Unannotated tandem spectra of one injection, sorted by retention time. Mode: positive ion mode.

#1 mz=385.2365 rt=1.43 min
70.0317   26
72.0476   8
84.0492   7
86.0656   22
110.0434   10
120.0537   11
127.0605   6
129.0768   16
136.0516   11
143.0944   11
155.0590   4
173.0710   100
173.1082   6
174.0743   11
183.1300   5
185.1447   14
217.1005   17
229.1397   5

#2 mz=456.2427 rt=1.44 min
70.0315   30
86.0653   18
110.0440   14
120.0542   17
127.0609   31
129.0768   45
136.0511   46
143.0578   19
155.0588   52
156.0558   14
171.0552   49
183.1295   54
197.1095   64
211.1262   14
240.1204   13
261.1095   100
286.1630   17
456.2490   24

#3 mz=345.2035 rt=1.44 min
70.0318   11
72.0476   13
84.0494   12
86.0654   100
87.0684   6
110.0435   24
112.0597   5
120.0538   17
127.0608   8
129.0767   35
136.0510   6
143.0942   33
157.0745   5
171.0930   5
175.0883   6
189.1031   4
199.1618   14
215.1219   5

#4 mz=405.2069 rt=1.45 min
70.0318   13
84.0496   33
86.0652   33
110.0430   16
120.0542   100
121.0577   9
127.0606   16
129.0768   59
130.0609   34
136.0507   28
143.0934   13
147.0894   29
155.0594   13
157.1110   8
186.0717   11
197.1100   11
231.0965   40
405.2061   24

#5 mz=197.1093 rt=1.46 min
70.0316   48
72.0476   14
98.0305   16
98.9458   5
100.0467   10
110.0440   6
123.0162   5
124.0862   43
137.0461   5
138.0417   18
141.1142   11
153.0426   16
154.0510   100
155.0555   6
169.1120   24
180.0815   5
195.0684   5
197.1092   29

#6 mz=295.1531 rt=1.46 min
84.0495   4
91.0240   23
110.0430   5
119.0223   23
120.0537   3
129.0768   4
136.0497   100
137.0532   9

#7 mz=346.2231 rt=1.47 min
70.0318   9
72.0474   11
84.0494   16
86.0655   100
87.0685   8
110.0435   27
120.0543   13
127.0623   4
129.0766   32
130.0239   5
136.0512   7
143.0937   22
156.0547   5
157.0748   4
159.0687   4
199.1617   20
215.1210   6
233.1325   7

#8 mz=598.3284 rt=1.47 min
70.0315   5
127.0611   10
129.0766   16
155.0591   17
171.0554   11
226.1024   7
244.1131   7
260.1092   16
268.1259   12
286.1269   6
308.1237   8
317.1349   5
379.2010   16
396.2267   5
407.1962   8
430.1868   22
596.3294   5
598.3291   100

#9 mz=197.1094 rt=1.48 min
70.0317   45
72.0475   14
98.0306   21
100.0464   11
110.0432   5
111.9990   5
124.0861   46
126.0525   4
137.0461   6
138.0416   13
141.1142   12
152.0837   4
153.0428   20
154.0509   100
155.0546   7
169.1121   25
180.0816   4
197.1094   29

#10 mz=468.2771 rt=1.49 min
70.0317   18
84.0497   16
86.0651   19
110.0435   7
127.0611   25
129.0765   37
130.0606   33
136.0508   10
147.0892   43
155.0588   27
181.0770   100
182.0804   14
183.1286   7
209.0742   62
210.0773   9
260.1823   16
261.1092   7
468.2766   75

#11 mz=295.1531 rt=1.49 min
84.0497   4
86.0653   3
91.0240   24
110.0433   6
119.0224   22
120.0542   4
129.0774   4
136.0492   100
137.0536   8

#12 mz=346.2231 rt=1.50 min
70.0319   10
72.0477   11
84.0494   15
86.0656   100
87.0690   7
110.0432   29
120.0547   15
127.0604   5
129.0766   34
130.0254   4
136.0510   9
143.0939   17
147.0890   5
155.0597   5
159.0685   5
199.1609   21
215.1221   6
233.1336   6

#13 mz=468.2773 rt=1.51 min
70.0317   20
84.0494   16
86.0655   18
110.0437   6
120.0547   7
127.0606   21
129.0767   32
130.0609   30
136.0512   10
147.0893   39
155.0590   23
181.0769   100
182.0798   14
183.1292   8
209.0741   57
210.0769   8
260.1822   15
468.2772   64

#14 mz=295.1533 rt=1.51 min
70.0315   4
84.0491   5
86.0647   4
91.0239   21
110.0432   6
119.0223   22
120.0549   4
129.0768   5
136.0490   100
137.0541   8

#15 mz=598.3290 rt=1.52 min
127.0608   7
129.0769   16
155.0590   14
171.0549   10
175.0886   5
226.1021   5
240.1301   5
244.1142   7
260.1102   15
268.1260   13
308.1237   9
379.2014   14
396.2265   5
407.1964   9
430.1873   18
495.3010   4
596.3161   5
598.3294   100

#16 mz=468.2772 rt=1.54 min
70.0315   21
84.0130   6
84.0494   16
86.0653   19
120.0538   6
127.0610   17
129.0767   30
130.0609   29
136.0509   8
147.0889   40
155.0589   18
181.0769   100
182.0801   14
183.1289   6
209.0741   57
210.0771   10
260.1823   14
468.2769   69

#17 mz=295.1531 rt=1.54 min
70.0315   4
84.0493   5
86.0653   4
91.0239   22
98.9458   4
110.0435   7
119.0222   23
120.0260   3
120.0543   6
129.0768   5
136.0475   100
137.0527   8

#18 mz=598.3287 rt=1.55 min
127.0607   7
129.0767   16
136.0511   4
155.0590   10
171.0551   8
226.1015   5
240.1287   4
244.1124   7
260.1100   11
268.1256   11
308.1239   8
379.2010   15
396.2266   5
407.1982   7
430.1876   14
495.2985   4
596.3176   4
598.3296   100

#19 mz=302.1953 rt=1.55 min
70.0313   15
84.0128   5
84.0499   21
86.0655   100
87.0686   5
110.0432   24
112.0589   7
115.0596   6
120.0543   17
129.0761   14
130.0394   14
136.0374   44
137.0389   10
156.0536   7
157.1105   15
175.0982   7
189.1050   5
199.1621   9

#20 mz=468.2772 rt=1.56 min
70.0315   20
84.0131   6
84.0495   15
86.0653   17
120.0543   6
127.0610   16
129.0764   28
130.0609   31
136.0509   8
147.0891   38
155.0591   17
181.0769   100
182.0798   14
183.1289   6
209.0740   54
210.0776   7
260.1827   13
468.2768   64

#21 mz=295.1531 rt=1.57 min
70.0312   5
84.0497   6
86.0657   4
91.0239   22
98.9456   5
110.0437   6
116.9588   3
119.0221   23
120.0534   4
129.0766   5
136.0399   100
137.0523   8

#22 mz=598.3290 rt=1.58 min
127.0602   5
129.0769   10
155.0591   9
171.0546   6
175.0881   4
226.1024   5
240.1285   4
244.1139   5
260.1101   10
268.1259   12
308.1244   9
379.2004   16
380.2037   4
396.2278   5
407.1962   6
430.1867   13
495.2989   5
598.3296   100

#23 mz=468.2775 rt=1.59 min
70.0316   20
84.0132   6
84.0494   17
86.0654   16
120.0539   5
127.0606   17
129.0769   30
130.0610   28
136.0513   8
147.0892   41
155.0590   20
181.0770   100
182.0799   13
183.1293   7
209.0742   54
210.0772   9
260.1830   13
468.2770   66

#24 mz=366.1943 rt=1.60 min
70.0312   5
72.0473   5
84.0489   7
86.0650   12
103.0260   5
110.0435   10
120.0541   100
121.0569   10
127.0604   4
129.0762   10
136.0510   7
156.0546   3
187.1247   10
197.1102   5
219.1323   10

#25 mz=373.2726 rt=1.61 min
70.0317   18
84.0494   71
86.0652   37
98.9462   9
110.0432   22
120.0547   15
127.0611   41
129.0768   100
130.0796   9
136.0389   20
152.1201   10
155.0587   31
159.0907   11
173.0716   9
173.1075   11
197.1462   24
214.1737   9
224.1593   9

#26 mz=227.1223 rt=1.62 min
68.0163   11
70.0320   11
84.0494   17
86.0291   48
86.0654   43
110.0434   10
114.0275   33
114.0645   15
125.0443   7
136.0875   37
143.0548   8
153.1152   26
169.0385   14
170.0473   100
171.0528   9
181.1133   7
199.1250   34
227.1223   53

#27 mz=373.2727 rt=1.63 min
70.0316   23
72.0469   9
84.0496   77
86.0652   41
110.0434   23
120.0540   16
127.0607   39
129.0769   100
130.0795   11
136.0471   17
152.1209   8
155.0591   21
159.0900   13
173.1071   12
197.1095   9
197.1456   26
215.1211   10
224.1594   10

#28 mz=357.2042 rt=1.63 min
70.0317   48
72.0473   17
84.0496   28
86.0652   52
98.9459   79
110.0434   59
116.9587   29
120.0539   18
127.0610   100
129.0766   56
141.0786   18
143.0944   26
155.0591   84
156.0561   17
157.1108   21
226.1010   16
313.0970   31
331.1076   38

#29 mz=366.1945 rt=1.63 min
70.0313   8
72.0476   4
84.0496   8
86.0652   14
103.0259   4
110.0435   13
112.0585   4
120.0544   100
121.0578   11
127.0614   3
129.0771   14
136.0511   6
155.0580   4
175.0988   4
187.1242   10
197.0859   3
197.1087   6
219.1320   10

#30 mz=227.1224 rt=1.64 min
68.0156   13
70.0316   12
84.0496   14
86.0292   52
86.0654   40
110.0439   8
114.0280   31
114.0645   13
120.0539   8
136.0871   47
143.0548   8
153.1158   25
158.0096   7
169.0399   10
170.0472   100
171.0529   9
199.1241   34
227.1225   48

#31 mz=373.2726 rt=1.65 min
70.0316   19
84.0496   65
86.0654   38
98.9459   12
110.0432   21
120.0547   15
127.0608   30
129.0766   100
136.0490   14
152.1202   9
155.0590   21
173.1082   11
175.0972   7
197.1091   9
197.1458   23
214.1730   8
215.1210   8
224.1600   10

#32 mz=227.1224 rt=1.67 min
68.0161   14
70.0315   12
84.0499   11
86.0291   54
86.0653   46
110.0427   10
113.0424   8
114.0274   34
114.0640   16
120.0545   8
125.0446   13
136.0868   39
153.1156   27
169.0395   10
170.0471   100
171.0535   7
199.1249   39
227.1219   51

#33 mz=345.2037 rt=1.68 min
70.0319   10
72.0477   24
84.0490   19
86.0652   76
110.0433   22
120.0546   12
127.0612   13
129.0766   28
136.0521   6
141.0778   10
143.0939   100
144.0970   9
152.0486   6
155.0602   7
171.0910   12
175.0886   15
186.1045   10
198.0571   7

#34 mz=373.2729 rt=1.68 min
70.0315   24
84.0493   71
86.0652   41
98.9459   9
110.0435   27
120.0535   17
127.0612   28
129.0767   100
130.0792   9
136.0507   14
141.0784   9
155.0587   23
156.0550   9
159.0907   12
173.1082   9
175.0975   10
197.1103   11
197.1456   18

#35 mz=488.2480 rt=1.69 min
70.0313   46
86.0654   34
110.0434   21
120.0542   81
127.0606   34
129.0767   61
136.0514   53
147.0528   43
155.0587   48
183.1293   22
217.1156   42
227.1219   44
244.1136   100
245.1148   27
261.1091   95
331.1087   22
341.1726   55
342.1750   21

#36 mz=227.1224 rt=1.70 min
68.0153   22
70.0317   15
84.0498   16
86.0290   57
86.0653   47
110.0432   9
113.0439   8
114.0281   30
114.0641   20
125.0457   22
136.0872   40
153.1157   36
169.0396   10
170.0471   100
181.0777   8
181.1141   9
199.1255   27
227.1224   46

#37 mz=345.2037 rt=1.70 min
70.0316   10
72.0475   23
84.0495   16
86.0653   67
87.0695   6
110.0435   29
120.0541   12
127.0605   10
129.0768   26
136.0514   8
141.0779   12
143.0938   100
144.0969   7
152.0477   8
169.0759   6
171.0917   16
175.0889   15
186.1041   11

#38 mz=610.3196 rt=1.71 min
70.0316   20
127.0611   100
129.0760   25
155.0590   100
156.0592   15
171.0556   24
183.1299   27
211.1264   18
268.1152   31
286.1275   15
286.1629   42
325.1404   23
353.2082   21
456.2402   43
457.2425   16
535.2822   16
553.2946   23
610.3184   63

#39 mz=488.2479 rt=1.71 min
70.0317   43
86.0653   30
110.0435   22
120.0541   78
127.0613   29
129.0764   57
130.0250   26
136.0511   45
147.0525   52
155.0581   47
183.1292   31
217.1152   41
227.1226   51
244.1140   95
245.1139   39
261.1095   100
341.1725   58
342.1753   28

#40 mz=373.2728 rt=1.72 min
70.0316   22
84.0496   64
86.0653   51
98.9456   10
110.0435   39
112.0594   12
120.0537   22
127.0606   29
129.0767   100
130.0770   9
136.0486   16
155.0589   24
156.0542   10
159.0906   11
173.1074   14
175.0956   11
197.1093   12
197.1454   19

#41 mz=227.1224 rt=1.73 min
68.0156   26
70.0320   11
84.0498   10
86.0290   67
86.0655   47
114.0275   37
114.0643   18
124.0856   9
125.0450   25
136.0872   38
143.0560   8
153.1158   29
169.0394   10
170.0468   100
181.0775   10
181.1131   11
199.1251   30
227.1224   59

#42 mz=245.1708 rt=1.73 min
69.0365   8
70.0318   3
84.0142   4
84.0492   14
86.0654   100
87.0689   5
103.0260   3
110.0433   8
120.0536   21
129.0767   6
130.0390   8
154.0500   3

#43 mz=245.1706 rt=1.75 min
69.0363   10
70.0315   7
84.0491   10
86.0653   100
87.0675   4
103.0251   5
110.0449   8
120.0549   17
130.0401   6

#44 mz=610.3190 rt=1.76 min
70.0315   18
127.0609   90
129.0771   20
155.0586   100
171.0552   27
183.1289   23
211.1270   15
268.1155   31
286.1268   12
286.1625   50
325.1415   20
353.2083   17
456.2402   37
457.2419   11
535.2858   19
553.2949   26
554.3000   11
610.3187   65

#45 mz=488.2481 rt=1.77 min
70.0314   29
86.0655   18
120.0541   48
127.0607   14
129.0767   34
130.0250   14
136.0511   32
147.0531   32
155.0589   28
183.1290   20
217.1157   26
227.1222   49
244.1136   61
245.1156   19
261.1094   100
262.1125   15
341.1720   37
342.1736   14

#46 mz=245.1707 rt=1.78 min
69.0361   10
70.0320   6
84.0131   3
84.0497   9
86.0656   100
87.0687   5
91.0248   3
103.0252   4
110.0439   8
120.0542   13
129.0770   4
130.0395   9
132.0760   4
154.0515   4

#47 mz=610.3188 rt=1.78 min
70.0315   17
127.0608   96
129.0763   17
155.0587   100
171.0562   25
183.1293   27
211.1262   16
250.1035   14
268.1154   32
286.1268   14
286.1634   46
325.1403   22
353.2084   22
361.1190   18
456.2395   40
535.2843   23
553.2969   31
610.3187   75

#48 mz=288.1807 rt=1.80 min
70.0311   7
72.0478   41
84.0495   16
86.0651   40
110.0438   19
112.0587   5
115.0600   4
116.0446   4
120.0546   14
129.0769   100
130.0797   7
132.0764   6
136.0514   4
143.0940   10
156.0537   4
157.0782   4
175.0957   6
227.1229   10

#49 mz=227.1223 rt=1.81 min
68.0158   24
72.0111   13
86.0290   92
86.0655   22
114.0275   39
114.0641   37
125.0448   23
136.0870   50
143.0570   12
153.0791   6
153.1153   23
154.1001   10
169.0399   9
170.0475   66
181.0779   8
181.1143   6
199.1253   36
227.1223   100

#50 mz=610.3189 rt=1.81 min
70.0314   19
127.0608   96
129.0768   14
155.0589   100
171.0554   23
183.1291   28
211.1262   13
250.1039   15
268.1150   26
286.1629   46
325.1387   18
343.1081   33
353.2092   18
361.1194   46
456.2397   42
535.2836   19
553.2952   23
610.3187   57

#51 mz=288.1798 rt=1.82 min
70.0312   7
72.0476   38
84.0499   9
86.0297   3
86.0652   41
110.0439   12
112.0592   5
116.0427   5
118.0594   3
120.0545   8
129.0769   100
130.0779   8
132.0776   4
136.0530   4
143.0934   13
156.0564   4
175.0979   3
227.1217   13

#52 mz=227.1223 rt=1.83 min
68.0155   25
72.0112   15
86.0290   98
86.0655   22
114.0276   40
114.0638   40
124.0858   8
125.0447   20
126.0275   8
136.0873   54
143.0571   13
153.1157   22
154.0995   9
169.0388   7
170.0471   69
182.0976   7
199.1251   39
227.1222   100

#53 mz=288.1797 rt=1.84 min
70.0314   6
72.0475   35
84.0496   9
86.0653   35
110.0441   10
118.0589   3
120.0544   8
129.0767   100
130.0788   6
132.0766   6
143.0938   10
156.0540   4
175.0978   5
227.1221   12
265.0732   3

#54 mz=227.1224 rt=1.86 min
68.0157   21
72.0112   15
80.0177   7
86.0291   94
86.0655   19
114.0280   38
114.0641   42
125.0449   15
136.0875   51
143.0575   13
153.1154   19
154.0995   12
169.0399   6
170.0473   61
181.1127   7
182.0972   7
199.1254   34
227.1223   100

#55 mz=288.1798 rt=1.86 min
70.0318   7
72.0474   37
84.0489   8
86.0655   38
110.0435   11
118.0600   3
120.0547   7
129.0769   100
130.0791   7
132.0765   5
143.0943   14
227.1218   13

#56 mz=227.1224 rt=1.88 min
68.0158   24
72.0111   13
80.0175   7
86.0291   100
86.0654   18
114.0276   40
114.0640   43
125.0448   16
126.0272   7
136.0873   56
143.0570   13
153.1154   18
154.1002   10
170.0474   58
181.1127   7
182.0976   7
199.1251   31
227.1223   90

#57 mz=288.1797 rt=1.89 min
70.0311   5
72.0474   38
84.0496   8
86.0651   34
110.0438   8
120.0547   8
129.0767   100
130.0791   5
132.0763   7
143.0938   11
157.0755   3
227.1217   9
265.0722   3
283.0834   3

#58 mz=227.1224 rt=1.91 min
68.0155   24
72.0112   14
86.0291   99
86.0655   18
114.0278   37
114.0640   44
124.0860   8
125.0448   18
126.0268   7
136.0872   54
143.0569   15
153.1159   19
154.0995   13
170.0473   55
181.0767   7
181.1128   7
199.1252   34
227.1225   100

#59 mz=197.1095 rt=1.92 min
70.0314   21
72.0473   8
83.0281   7
98.0308   12
98.9462   21
110.0433   34
123.0164   21
124.0858   24
132.9337   8
138.0417   100
139.0445   8
141.1141   8
150.9444   7
153.0433   15
154.0507   61
169.1121   19
195.0688   28
197.1087   25

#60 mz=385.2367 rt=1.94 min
70.0315   50
86.0653   35
98.9461   46
110.0435   26
116.9589   18
120.0537   20
129.0764   22
136.0507   31
169.1120   30
183.1291   100
189.1035   24
197.1094   17
211.1257   31
286.1627   48
301.0960   15
319.1071   18
343.1062   17
361.1198   22

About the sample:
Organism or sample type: Paenibacillus
Acquired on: impact HD
Study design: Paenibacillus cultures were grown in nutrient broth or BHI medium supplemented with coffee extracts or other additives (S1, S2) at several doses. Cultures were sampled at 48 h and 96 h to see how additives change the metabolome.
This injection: time: 48 h; medium: Nutrient Broth; material: bacterial culture extract
Data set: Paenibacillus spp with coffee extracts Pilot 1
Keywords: Paenibacillus, Coffee
